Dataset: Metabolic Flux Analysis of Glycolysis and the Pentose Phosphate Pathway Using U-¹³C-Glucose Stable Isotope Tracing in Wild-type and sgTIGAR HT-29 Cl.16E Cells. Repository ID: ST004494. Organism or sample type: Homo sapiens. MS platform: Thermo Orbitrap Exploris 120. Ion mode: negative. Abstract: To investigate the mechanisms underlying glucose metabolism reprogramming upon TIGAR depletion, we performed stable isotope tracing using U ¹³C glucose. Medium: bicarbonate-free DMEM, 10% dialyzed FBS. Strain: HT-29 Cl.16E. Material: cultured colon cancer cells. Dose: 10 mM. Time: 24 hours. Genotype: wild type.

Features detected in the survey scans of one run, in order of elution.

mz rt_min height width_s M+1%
476.2783 0.55 3.1e5 1 -
365.1176 0.55 3.0e5 1 -
513.2025 0.55 2.9e5 1 -
264.1580 0.55 2.8e5 1 -
299.1865 0.55 2.7e5 1 -
639.3958 0.55 2.7e5 1 -
343.2126 0.55 2.5e5 2 -
287.1401 0.55 2.4e5 1 -
239.1289 0.55 2.3e5 2 -
600.3309 0.55 2.3e5 2 -
408.2239 0.55 2.3e5 1 -
455.3472 0.55 2.2e5 2 -
529.3244 0.55 2.1e5 1 -
444.1876 0.55 2.1e5 1 -
435.2518 0.55 2.1e5 2 -
301.2021 0.55 2.0e5 1 -
498.2895 0.56 1.2e6 2 33
450.2626 0.56 7.7e5 2 23
270.1170 0.56 4.0e5 1 -
439.2933 0.56 3.4e5 2 -
135.0506 0.56 3.2e5 1 -
713.3971 0.56 3.1e5 2 53
132.0125 0.56 2.7e5 1 -
301.0992 0.56 2.1e5 1 -
289.1017 0.56 1.2e6 2 16
74.0070 0.56 8.8e5 2 -
333.0915 0.56 6.6e5 2 18
171.1027 0.56 3.6e5 3 -
171.0598 0.56 2.2e5 1 -
418.0690 0.57 1.1e6 1 16
188.0387 0.57 4.2e5 2 -
415.0945 0.57 3.6e5 2 -
146.9660 0.57 1.6e6 2 -
201.0255 0.57 4.3e5 25 14
115.0401 0.57 2.0e5 3 -
112.9856 0.59 7.4e5 4 -
188.9863 0.59 4.2e5 2 -
168.9894 0.73 6.4e5 8 -
132.0819 0.77 2.3e5 13 -
115.0765 0.79 2.5e5 7 9
371.0594 0.82 6.3e5 13 22
182.0459 0.82 5.1e5 5 10
111.0200 0.82 3.3e5 1 8
168.9894 0.83 6.5e5 5 -
111.0200 0.84 4.2e5 3 7
168.9894 0.86 6.2e5 2 -
281.1007 0.87 3.7e5 4 18
211.0588 0.88 4.9e5 8 10
214.0333 0.88 7.6e5 8 -
130.0591 0.88 3.5e5 8 -
119.9470 0.89 3.2e5 19 -
149.0608 0.89 2.3e5 8 -
165.0782 0.89 3.6e5 5 -
95.0251 0.90 3.3e5 1 6
116.9286 0.90 6.6e5 22 -
142.0874 0.91 4.9e5 9 -
80.9652 0.91 1.0e6 3 -
95.0251 0.91 4.8e5 2 4
77.0145 0.91 2.8e5 3 -
168.9893 0.91 6.1e5 4 -
166.0509 0.92 3.7e5 1 -
138.0561 0.94 2.7e5 1 -
119.9470 0.95 3.5e5 1 -
151.0594 0.96 2.7e5 2 7
169.0982 0.96 2.0e5 9 -
116.9286 0.96 7.3e5 6 -
138.0561 0.97 5.4e5 3 8
122.0612 0.97 3.6e5 3 -
119.9470 0.97 3.5e5 4 -
168.9894 0.98 6.1e5 4 -
122.0612 0.98 3.5e5 2 -
73.0295 0.99 2.6e5 4 -
143.9915 1.01 3.3e5 36 -
101.0608 1.01 2.7e5 2 -
183.0662 1.04 3.0e5 1 -
119.9470 1.04 3.1e5 2 -
184.0696 1.06 3.9e5 1 -
73.0295 1.06 2.6e5 5 -
376.0342 1.06 1.9e5 9 -
438.0265 1.08 5.9e5 10 -
457.0340 1.08 3.1e5 10 -
287.0513 1.08 2.1e5 5 16
354.0523 1.09 1.5e6 10 11
375.0308 1.09 9.7e5 10 -
268.0439 1.09 4.4e5 5 15
168.9894 1.09 6.2e5 3 6
201.0255 1.09 3.0e5 9 -
101.0608 1.10 1.7e6 8 -
139.0765 1.10 6.1e5 5 -
355.0447 1.11 3.3e5 10 22
119.9470 1.12 3.2e5 3 -
116.9286 1.14 6.4e5 15 -
168.9894 1.14 6.0e5 7 -
85.0043 1.15 2.4e5 8 -
115.0401 1.17 7.9e5 4 6
246.0078 1.18 3.4e5 4 9
101.0608 1.19 4.2e5 4 -
134.0473 1.23 4.5e5 8 -
128.0717 1.23 2.6e5 7 7
168.9894 1.24 6.1e5 4 -
143.9915 1.24 3.3e5 5 -
248.0234 1.30 2.7e5 4 12
85.0043 1.31 2.6e5 10 -
119.9470 1.33 3.8e5 13 -
112.0517 1.33 3.8e5 4 -
143.9915 1.33 3.7e5 6 -
211.8826 1.34 2.8e5 2 -
126.9051 1.35 1.9e6 2 -
239.1029 1.36 2.4e5 10 17
522.2838 1.37 3.0e5 45 -
205.1185 1.39 5.1e5 8 -
110.0248 1.39 3.3e5 3 -
200.0564 1.40 8.2e5 2 -
87.0451 1.40 2.3e5 2 -
306.0580 1.41 7.9e5 5 -
168.9894 1.41 6.2e5 5 -
284.0557 1.41 2.7e5 4 20
279.0390 1.41 1.3e6 5 11
325.0654 1.41 4.6e5 5 -
347.0472 1.41 3.3e5 5 13
119.9470 1.41 3.3e5 2 -
328.0399 1.41 3.1e5 5 14
248.0790 1.42 1.0e6 4 20
111.0200 1.42 3.7e5 3 -
87.0451 1.42 2.4e5 5 -
597.3046 1.42 3.0e5 41 35
429.0503 1.42 2.1e5 5 -
251.0891 1.42 2.0e5 5 -
223.0284 1.42 1.3e6 40 -
116.9286 1.42 7.8e5 7 -
121.0295 1.42 3.0e5 1 -
192.0666 1.43 2.8e5 3 -
121.0295 1.46 1.4e6 5 -
112.0517 1.47 1.6e6 2 5
192.0666 1.47 4.8e5 7 13
143.9915 1.47 3.7e5 6 -
83.0251 1.47 3.1e5 1 -
223.0202 1.47 2.1e5 41 -
305.0231 1.47 2.8e5 41 -
110.9758 1.48 2.2e5 3 -
83.0251 1.50 6.1e5 3 4
119.9470 1.51 3.0e5 5 -
101.0608 1.53 4.4e5 1 -
116.9286 1.54 5.7e5 4 -
195.0874 1.54 5.4e5 4 7
85.0043 1.54 3.3e5 11 -
234.9915 1.54 2.8e5 4 -
201.0255 1.56 4.3e5 28 -
143.9914 1.56 3.8e5 2 -
209.0455 1.56 2.3e5 3 11
134.8947 1.58 4.3e5 1 -
217.8782 1.58 2.5e5 2 -
161.9135 1.58 5.5e5 1 -
112.0517 1.59 5.3e5 25 -
128.0354 1.59 2.1e5 45 -
562.0837 1.59 2.1e5 4 -
197.9064 1.59 5.7e5 3 -
571.8538 1.60 1.7e6 4 -
161.9136 1.60 1.5e6 2 -
672.8054 1.60 8.2e5 4 -
134.8947 1.60 6.7e5 4 -
842.7604 1.60 5.0e5 4 -
826.7867 1.60 4.6e5 3 -
249.8920 1.60 3.9e5 3 -
199.9017 1.60 3.4e5 3 -
663.0352 1.60 3.1e5 4 -
518.8241 1.60 2.7e5 4 -
136.8917 1.60 2.0e5 5 -
223.0749 1.60 1.9e5 6 -
401.8986 1.60 2.0e6 4 -
231.9435 1.60 1.9e6 4 -
486.8762 1.60 1.8e6 4 -
152.9114 1.60 1.4e6 2 -
202.0788 1.60 1.1e6 3 15
656.8314 1.60 1.1e6 4 -
587.8277 1.60 1.1e6 3 -
757.7828 1.60 8.2e5 4 -
502.8502 1.60 8.2e5 4 -
203.0866 1.60 7.0e5 3 -
417.8726 1.60 6.9e5 3 -
647.0613 1.60 6.2e5 4 19
732.0389 1.60 5.8e5 4 -
106.9185 1.60 5.2e5 3 -
817.0166 1.60 5.0e5 4 -
241.8990 1.60 4.1e5 3 -
195.9060 1.60 3.8e5 3 -
748.0128 1.60 3.7e5 4 12
688.7792 1.60 3.6e5 4 -
603.8017 1.60 3.3e5 3 -
917.9678 1.60 2.8e5 4 17
201.0709 1.60 2.7e5 3 23
213.9165 1.60 2.3e5 3 -
1002.9451 1.60 2.1e5 4 -
247.8923 1.61 1.3e6 3 -
316.9211 1.61 9.6e5 4 -
115.9207 1.61 4.6e5 2 -
240.9020 1.61 3.9e5 3 -
832.9904 1.61 3.7e5 3 27
901.9940 1.61 3.3e5 4 -
162.9138 1.61 2.0e5 3 -
225.9266 1.61 1.3e6 2 -
152.9114 1.61 1.2e6 2 -
741.8089 1.61 6.6e5 4 -
73.0295 1.61 2.9e5 50 -
858.7343 1.61 2.3e5 4 -
130.0874 1.61 2.1e5 30 -
986.9711 1.61 2.1e5 4 -
168.9894 1.61 7.6e5 5 -
773.7567 1.61 3.4e5 3 -
911.7637 1.61 2.2e5 3 -
339.9946 1.62 3.1e5 2 -
927.7378 1.62 2.9e5 3 -
336.9845 1.62 2.7e5 2 -
338.9912 1.62 2.7e5 2 -
943.7115 1.62 2.0e5 3 -
334.9780 1.62 6.8e5 2 12
101.0608 1.63 6.9e5 3 -
85.0295 1.63 5.3e5 2 -
129.0194 1.63 4.1e5 3 6
153.0669 1.63 3.3e5 1 -
168.9894 1.63 7.1e5 3 -
171.8853 1.64 3.8e5 2 -
157.0804 1.64 2.2e5 1 -
143.9915 1.65 2.4e5 2 -
119.9470 1.66 2.7e5 2 -
238.0445 1.66 7.9e5 2 -
157.0804 1.66 3.7e5 1 -
158.0837 1.67 4.0e5 5 -
242.0580 1.67 3.3e5 5 -
108.0067 1.67 3.0e5 3 -
239.0835 1.67 2.9e5 5 -
329.1232 1.67 2.3e5 4 23
238.0446 1.68 8.6e5 3 10
240.0513 1.68 2.9e5 5 -
237.0768 1.68 2.5e5 6 -
153.0670 1.68 9.6e5 4 10
168.9894 1.68 5.0e5 4 -
110.9812 1.68 3.9e5 5 -
240.0868 1.68 3.5e5 5 6
334.1399 1.68 2.5e5 4 37
235.0700 1.69 6.7e5 5 -
155.0737 1.69 3.3e5 4 -
243.0613 1.69 4.2e5 5 -
116.9286 1.70 4.8e5 2 -
157.0804 1.70 3.4e5 2 -
158.0822 1.70 2.5e5 9 13
108.0067 1.70 2.9e5 2 -
192.0610 1.71 2.2e5 2 -
143.9915 1.72 3.2e5 4 -
116.9286 1.73 4.4e5 1 -
143.9915 1.75 3.7e5 1 -
192.0611 1.75 2.6e5 2 10
116.9286 1.78 4.2e5 2 -
191.1029 1.78 2.6e5 2 7
178.0510 1.78 2.1e5 5 -
143.9915 1.80 4.3e5 3 -
116.9286 1.81 4.0e5 2 -
152.0295 1.82 3.6e5 3 -
119.9470 1.82 3.1e5 14 -
168.9894 1.84 4.5e5 5 -
163.0182 1.84 2.4e5 1 -
136.0074 1.84 2.2e5 1 -
236.0037 1.84 3.6e5 4 16
108.0204 1.85 2.2e5 4 12
163.0183 1.87 7.0e5 4 6
136.0074 1.87 5.4e5 3 4
247.9959 1.88 2.5e5 4 -
168.9894 1.88 4.4e5 5 -
116.9286 1.90 3.5e5 2 -
217.0030 1.91 6.2e5 13 -
186.1136 1.91 1.1e6 5 10
119.9470 1.92 2.3e5 3 -
116.9286 1.93 3.3e5 2 -
143.9915 1.94 5.1e5 7 -
119.9470 1.97 2.0e5 2 -
168.9894 1.98 3.7e5 3 -
116.9286 1.98 2.9e5 1 -
112.0517 1.99 3.9e5 5 -
116.9286 2.00 3.4e5 3 -
119.9469 2.00 2.1e5 2 -
272.0903 2.01 9.3e5 4 20
352.0510 2.01 3.8e5 4 15
349.0765 2.01 4.0e5 4 19
201.0255 2.02 1.3e6 11 -
143.9915 2.02 4.6e5 2 -
112.0517 2.04 3.9e5 5 -
217.0030 2.05 1.0e6 10 -
143.9915 2.06 5.3e5 2 -
203.0231 2.06 2.1e5 33 -
201.0255 2.07 1.4e6 3 -
119.9470 2.07 2.2e5 19 -
305.0231 2.08 4.5e5 27 -
143.9915 2.11 5.7e5 6 -
112.0518 2.11 3.6e5 1 -
387.0261 2.11 3.0e5 25 -
130.0510 2.11 2.1e5 1 -
234.9758 2.11 4.1e5 20 -
116.9286 2.11 2.9e5 5 -
201.0255 2.12 1.5e6 4 -
223.0201 2.13 2.8e5 27 -
116.9286 2.13 2.9e5 2 -
202.0263 2.13 1.9e5 38 -
130.0510 2.14 3.7e5 2 -
157.0619 2.16 4.8e5 2 -
492.0842 2.16 2.5e5 2 20
242.0395 2.16 2.5e5 5 8
388.0864 2.17 2.0e5 3 -
157.0619 2.17 7.1e5 2 7
130.0510 2.18 1.6e6 4 6
86.0247 2.18 4.0e5 4 -
515.1388 2.18 7.3e5 6 30
72.0091 2.19 1.4e6 3 -
222.0303 2.19 7.6e5 6 -
112.0517 2.19 4.5e5 5 -
224.0276 2.19 3.6e5 8 -
144.0666 2.19 3.5e5 4 13
166.0783 2.19 3.9e5 4 -
221.1135 2.19 3.4e5 5 -
145.0530 2.19 2.8e5 2 -
280.0125 2.19 2.7e5 5 -
889.2605 2.19 2.0e5 4 44
197.1547 2.19 2.0e5 7 -
436.1102 2.20 2.2e5 4 -
72.0091 2.20 1.9e6 4 -
116.9286 2.20 5.7e5 7 -
621.2000 2.20 3.7e5 4 -
550.1493 2.20 2.4e5 4 -
241.1048 2.20 2.3e5 3 -
823.2316 2.20 2.3e5 3 44
614.1791 2.20 2.2e5 4 -
518.1133 2.20 2.1e5 5 -
623.1711 2.20 2.0e5 3 28
705.1741 2.20 1.9e5 4 -
202.0788 2.21 1.0e6 5 -
296.0736 2.21 8.3e5 3 11
367.1065 2.21 7.9e5 4 23
301.0904 2.21 6.7e5 3 -
239.0980 2.21 6.4e5 3 -
269.0546 2.21 4.9e5 3 13
146.0563 2.21 4.9e5 3 -
145.0529 2.21 4.6e5 1 -
807.2574 2.21 4.5e5 3 42
702.1996 2.21 4.5e5 5 40
274.0714 2.21 4.3e5 4 -
306.0833 2.21 4.2e5 7 16
411.1412 2.21 4.0e5 4 26
304.1004 2.21 3.4e5 3 -
636.1703 2.21 3.3e5 4 41
554.1674 2.21 2.8e5 3 35
598.2021 2.21 2.5e5 4 48
340.0336 2.21 2.4e5 5 19
341.0313 2.21 2.2e5 5 -
134.8947 2.21 2.1e5 8 -
680.2050 2.21 2.0e5 4 -
538.1935 2.21 1.6e6 4 33
433.1356 2.21 1.3e6 5 27
302.0937 2.21 8.7e5 3 35
238.0947 2.21 6.5e5 3 -
203.0866 2.21 5.4e5 5 -
143.0463 2.21 4.7e5 3 -
725.2544 2.21 4.3e5 3 49
168.9894 2.21 4.2e5 9 -
160.9355 2.21 3.2e5 15 -
240.1014 2.21 2.5e5 2 -
148.0630 2.21 2.0e5 3 -
391.1251 2.21 2.0e5 5 -
277.0815 2.21 1.9e5 4 -
620.1966 2.21 1.0e6 4 -
233.0779 2.21 6.8e5 3 16
85.0043 2.21 3.7e5 28 -
445.0915 2.21 2.8e5 4 -
427.1186 2.21 2.3e5 4 -
201.0710 2.21 2.1e5 4 23
741.2284 2.21 2.0e5 2 51
277.0718 2.21 1.9e5 3 31
130.0510 2.22 7.0e5 1 -
275.0748 2.22 5.4e5 3 -
322.0609 2.22 3.5e5 6 20
103.0401 2.22 3.0e5 5 -
243.1602 2.22 2.4e5 5 -
126.9050 2.22 2.3e5 2 -
516.1989 2.22 2.3e5 3 36
203.0822 2.22 2.1e5 3 -
247.0781 2.23 5.1e5 7 -
115.0401 2.23 4.7e5 4 -
493.1443 2.23 2.2e5 6 -
130.0510 2.23 3.0e5 1 -
227.1038 2.23 2.3e5 3 -
112.0517 2.24 4.4e5 3 -
597.1418 2.24 3.2e5 7 -
492.0841 2.26 2.6e5 3 26
410.0809 2.26 3.8e5 4 18
235.9737 2.26 3.9e5 55 -
328.0779 2.26 2.7e5 8 -
130.0873 2.27 1.4e6 1 -
212.0904 2.28 5.8e5 1 -
305.0231 2.28 2.7e5 3 -
116.9286 2.28 3.6e5 1 -
399.1513 2.30 2.1e5 4 -
317.1483 2.30 1.2e6 4 16
